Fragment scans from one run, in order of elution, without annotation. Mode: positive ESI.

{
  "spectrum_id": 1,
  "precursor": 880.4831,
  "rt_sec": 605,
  "mz": [104.1058, 146.9788, 180.8742, 206.0533, 238.0868, 238.1149, 245.9602, 246.9081, 282.9640, 283.0211, 283.9975, 284.9276, 295.9520, 302.8007, 303.9898, 305.9785, 306.9778, 330.0164, 346.1659, 502.3413, 503.3365, 517.2862, 623.5090, 684.4110, 721.4781, 750.5043, 760.5688, 808.5967, 809.5908, 851.5292, 859.9800, 876.5676, 877.6522, 878.4276, 878.5027, 880.4766],
  "intensity": [14, 15, 6, 9, 6, 5, 5, 11, 6, 5, 15, 6, 5, 5, 8, 83, 9, 5, 5, 7, 9, 9, 6, 5, 10, 9, 6, 6, 8, 5, 6, 6, 6, 6, 7, 100]
}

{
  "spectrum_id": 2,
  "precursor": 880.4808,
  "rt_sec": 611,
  "mz": [104.1045, 146.9798, 155.0111, 173.0953, 189.1125, 195.2524, 261.9302, 283.0179, 283.9977, 293.9770, 303.9508, 304.9891, 305.9794, 306.9813, 404.1063, 494.2692, 502.3166, 505.3574, 508.6994, 557.4521, 575.5205, 578.8594, 611.4661, 623.5037, 625.5367, 627.2692, 749.5320, 752.9472, 755.4012, 782.5665, 786.5618, 808.5880, 855.4384, 876.4669, 876.5734, 880.4777],
  "intensity": [5, 4, 5, 4, 5, 6, 5, 6, 6, 5, 4, 6, 100, 16, 5, 4, 4, 4, 5, 4, 5, 4, 4, 5, 4, 5, 4, 5, 4, 5, 4, 6, 7, 5, 5, 56]
}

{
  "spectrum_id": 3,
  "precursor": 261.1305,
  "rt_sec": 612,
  "mz": [80.9468, 140.1165, 184.8907, 194.0075, 194.0894, 261.1303],
  "intensity": [7, 8, 10, 4, 9, 100]
}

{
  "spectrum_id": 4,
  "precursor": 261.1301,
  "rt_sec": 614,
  "mz": [121.1048, 217.1429, 236.1714, 237.9986, 261.1335],
  "intensity": [15, 7, 9, 11, 100]
}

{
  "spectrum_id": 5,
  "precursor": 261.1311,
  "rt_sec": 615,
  "mz": [80.9455, 143.0291, 219.1295, 245.0638, 261.1321],
  "intensity": [12, 12, 7, 8, 100]
}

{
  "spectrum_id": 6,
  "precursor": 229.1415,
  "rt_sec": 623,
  "mz": [161.0895, 165.9611, 179.9763, 187.0211, 187.0639, 190.1017, 204.9675, 210.1114, 214.1591, 229.1407],
  "intensity": [11, 11, 5, 12, 12, 11, 10, 10, 9, 100]
}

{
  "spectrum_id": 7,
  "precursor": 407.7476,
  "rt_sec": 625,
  "mz": [85.0981, 86.0941, 137.1331, 166.9227, 168.0367, 169.0096, 171.0326, 174.9775, 181.0279, 184.0683, 184.8976, 187.0060, 189.0023, 190.9984, 198.9961, 225.0423, 239.0585, 240.0928, 243.0664, 251.9628, 256.0019, 264.2612, 281.0291, 328.9241, 334.1716, 335.1661, 337.1633, 338.1317, 338.1620, 339.1742, 353.1739, 378.0055, 398.3432, 406.1337],
  "intensity": [41, 29, 23, 17, 37, 28, 31, 36, 33, 44, 44, 23, 31, 35, 27, 33, 32, 31, 21, 28, 31, 32, 40, 26, 55, 86, 100, 35, 19, 28, 35, 19, 28, 15]
}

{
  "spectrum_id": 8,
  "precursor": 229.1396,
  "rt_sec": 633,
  "mz": [108.0439, 149.0681, 201.0925, 229.1433],
  "intensity": [17, 8, 5, 100]
}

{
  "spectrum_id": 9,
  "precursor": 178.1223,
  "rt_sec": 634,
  "mz": [119.0499, 178.1222],
  "intensity": [10, 100]
}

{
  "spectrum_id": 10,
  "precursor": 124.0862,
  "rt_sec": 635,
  "mz": [116.9722, 124.0867],
  "intensity": [1, 100]
}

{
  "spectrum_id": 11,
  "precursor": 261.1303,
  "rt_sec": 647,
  "mz": [80.9462, 161.1570, 170.0576, 170.9989, 201.1113, 217.0218, 217.8853, 220.0814, 220.1063, 227.7969, 244.1233, 261.1320],
  "intensity": [13, 9, 9, 9, 12, 8, 13, 11, 7, 14, 12, 100]
}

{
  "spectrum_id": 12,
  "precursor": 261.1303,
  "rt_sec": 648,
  "mz": [98.9618, 147.0028, 165.0922, 220.8458, 231.8895, 245.0750, 261.1315],
  "intensity": [7, 9, 10, 5, 8, 9, 100]
}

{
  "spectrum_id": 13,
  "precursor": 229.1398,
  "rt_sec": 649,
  "mz": [145.9501, 159.0919, 171.1962, 176.1212, 190.1075, 229.1417],
  "intensity": [12, 8, 12, 9, 15, 100]
}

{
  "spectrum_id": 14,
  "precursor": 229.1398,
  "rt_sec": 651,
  "mz": [119.9597, 136.9583, 178.1330, 184.0786, 184.8898, 200.9688, 206.9134, 211.1290, 229.1418],
  "intensity": [5, 5, 5, 4, 12, 4, 4, 7, 100]
}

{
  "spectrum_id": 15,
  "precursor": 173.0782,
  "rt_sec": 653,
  "mz": [130.0589, 133.0612, 145.0752, 156.0556, 173.0793],
  "intensity": [33, 11, 9, 8, 100]
}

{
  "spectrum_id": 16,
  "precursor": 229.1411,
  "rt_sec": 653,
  "mz": [109.0431, 119.9752, 125.0908, 155.9513, 182.8862, 186.9836, 190.1411, 190.9075, 211.1286, 229.1388],
  "intensity": [7, 11, 11, 12, 7, 12, 8, 7, 11, 100]
}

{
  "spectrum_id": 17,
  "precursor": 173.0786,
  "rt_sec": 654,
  "mz": [147.0995, 173.0777],
  "intensity": [11, 100]
}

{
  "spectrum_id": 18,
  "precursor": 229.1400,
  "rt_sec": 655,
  "mz": [78.9290, 88.0756, 108.0464, 118.9699, 119.9752, 163.9636, 182.9712, 186.9820, 187.0615, 190.1042, 229.1396],
  "intensity": [6, 7, 10, 13, 18, 8, 6, 7, 9, 11, 100]
}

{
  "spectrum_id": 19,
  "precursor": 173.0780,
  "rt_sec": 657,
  "mz": [114.0591, 130.0594, 132.0601, 133.0739, 173.0784],
  "intensity": [6, 12, 4, 4, 100]
}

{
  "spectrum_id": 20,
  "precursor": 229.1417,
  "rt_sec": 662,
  "mz": [98.0579, 108.0405, 142.9902, 148.0973, 155.0639, 163.9387, 188.9749, 211.1286, 229.1411],
  "intensity": [9, 4, 5, 7, 6, 5, 3, 5, 100]
}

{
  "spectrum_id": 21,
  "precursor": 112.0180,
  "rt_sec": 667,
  "mz": [88.0050, 89.0010, 97.0088, 98.0069, 98.9576, 100.0117, 102.9543, 106.0135, 107.0127, 109.0188, 110.0172],
  "intensity": [31, 29, 70, 52, 21, 73, 39, 55, 100, 95, 33]
}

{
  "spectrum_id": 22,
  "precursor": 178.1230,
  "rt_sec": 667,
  "mz": [119.0511, 178.1222],
  "intensity": [13, 100]
}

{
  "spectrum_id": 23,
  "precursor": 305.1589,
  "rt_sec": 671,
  "mz": [80.9434, 91.0561, 125.9761, 136.1120, 162.9030, 162.9926, 170.0289, 185.8854, 197.8798, 227.9144, 262.8449, 280.8972, 303.1376, 305.1557],
  "intensity": [23, 22, 19, 22, 19, 15, 14, 14, 8, 19, 19, 8, 25, 100]
}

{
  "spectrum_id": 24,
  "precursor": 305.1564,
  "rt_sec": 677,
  "mz": [80.9471, 90.9773, 91.0549, 138.9061, 159.0916, 162.9147, 190.0233, 198.9535, 203.0237, 212.2417, 220.8930, 223.1206, 238.8745, 244.8446, 249.1263, 258.8921, 262.8307, 276.0620, 287.8014, 303.1377, 305.1543],
  "intensity": [17, 6, 12, 10, 11, 11, 8, 9, 10, 30, 6, 10, 9, 14, 6, 6, 12, 11, 5, 11, 100]
}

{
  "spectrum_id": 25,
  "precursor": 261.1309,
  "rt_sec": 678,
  "mz": [176.0757, 187.0768, 188.1178, 230.9020, 239.9924, 256.8913, 261.1314],
  "intensity": [11, 11, 5, 8, 8, 6, 100]
}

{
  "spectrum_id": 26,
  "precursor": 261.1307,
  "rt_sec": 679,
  "mz": [80.9470, 90.9748, 135.0025, 164.1009, 187.0490, 189.0902, 196.0063, 203.0897, 219.1049, 247.9060, 254.9034, 255.9098, 259.2408, 261.1301],
  "intensity": [13, 15, 5, 6, 8, 3, 6, 6, 4, 7, 4, 4, 8, 100]
}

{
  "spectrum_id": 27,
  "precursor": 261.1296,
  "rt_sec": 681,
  "mz": [80.9475, 142.0772, 162.8968, 175.1289, 222.0399, 230.8781, 259.1834, 261.1306],
  "intensity": [8, 10, 7, 11, 6, 5, 6, 100]
}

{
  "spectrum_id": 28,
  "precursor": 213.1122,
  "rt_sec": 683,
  "mz": [83.0837, 213.1135],
  "intensity": [11, 100]
}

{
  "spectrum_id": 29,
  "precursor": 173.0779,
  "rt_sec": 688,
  "mz": [130.0569, 133.0734, 150.9722, 156.9408, 173.0781],
  "intensity": [10, 6, 4, 6, 100]
}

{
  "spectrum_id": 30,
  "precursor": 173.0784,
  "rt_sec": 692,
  "mz": [130.0584, 131.0626, 151.9341, 173.0763],
  "intensity": [4, 10, 8, 100]
}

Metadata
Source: Mus musculus
MS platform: Bruker impact HD (Q-TOF)
Preparation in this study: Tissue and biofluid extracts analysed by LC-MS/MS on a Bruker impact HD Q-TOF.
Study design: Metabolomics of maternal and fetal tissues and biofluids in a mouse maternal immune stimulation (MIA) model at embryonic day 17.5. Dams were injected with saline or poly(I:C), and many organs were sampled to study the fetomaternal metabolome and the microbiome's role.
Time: embryonic day 17.5
Study: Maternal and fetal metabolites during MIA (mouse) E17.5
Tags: Microbiome, pregnancy, fetomaternal
